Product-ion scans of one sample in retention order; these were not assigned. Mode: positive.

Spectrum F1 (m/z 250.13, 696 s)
58.0655	100
70.0654	1
81.0334	3
87.0440	2
98.0600	3
232.1196	11

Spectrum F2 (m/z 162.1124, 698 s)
53.0023	3
57.0336	3
57.0702	14
65.0386	1
67.0545	30
70.0649	1
71.0493	5
85.0644	69
95.0486	4
98.0601	1
98.0961	10
103.0387	2
116.1068	64
162.1119	100

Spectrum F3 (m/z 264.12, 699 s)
58.0655	100
90.0553	10
132.0762	27
264.1184	14

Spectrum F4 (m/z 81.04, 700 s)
53.9978	23
54.0343	100

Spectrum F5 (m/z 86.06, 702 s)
50.1778	11
56.2513	12
57.0336	81
86.0596	100

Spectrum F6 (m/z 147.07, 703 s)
64.9273	100
69.0335	3
82.9380	2
83.0493	3
87.0441	2
101.0163	6
105.9539	5
123.9648	97

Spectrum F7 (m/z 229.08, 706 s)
68.0495	3
70.0654	100
86.0604	3
132.0652	12

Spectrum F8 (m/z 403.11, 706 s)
56.9652	44
71.9518	19
98.9755	52
116.9861	72
134.9963	53
140.0021	6
149.0126	10
161.0108	15
179.0225	10
221.0317	15
239.0428	44
257.0547	8
262.0598	7
403.1100	100

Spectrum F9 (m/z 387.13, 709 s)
101.0087	4
115.0237	1
119.0189	21
133.0348	4
137.0303	3
143.0195	1
145.0343	2
157.0345	5
175.0460	2
184.0728	2
205.0683	100
223.0685	2
265.0751	2
387.1348	32

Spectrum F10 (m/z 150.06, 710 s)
58.9954	13
61.0107	2
62.9899	4
73.0282	7
77.0057	7
78.9272	2
86.0596	4
87.0263	4
105.0007	100
108.0410	2
133.0318	56

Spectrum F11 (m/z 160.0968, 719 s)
60.9809	4
68.0496	7
69.0334	4
70.0649	6
72.0812	29
75.9834	3
79.0544	9
98.0599	100
100.0754	8
101.0597	4
125.0599	9
126.1278	7
142.0865	28
160.0965	98

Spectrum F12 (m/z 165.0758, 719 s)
55.0546	13
57.0337	25
61.0289	19
69.0335	100
71.0491	9
73.0282	9
81.0336	10
83.0491	29
85.0285	44
99.0435	24
111.0438	23
129.0542	16
147.0651	19
165.0765	23

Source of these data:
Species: Homo sapiens
Mass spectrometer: Q Exactive
Smoking: ExSmoker
Material: urine
Extract: chloroform/methanol/water (1:3:1)
Clinical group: resistant hypertension patients
Method: pHILIC, Q Exactive, positive mode MS/MS
Title: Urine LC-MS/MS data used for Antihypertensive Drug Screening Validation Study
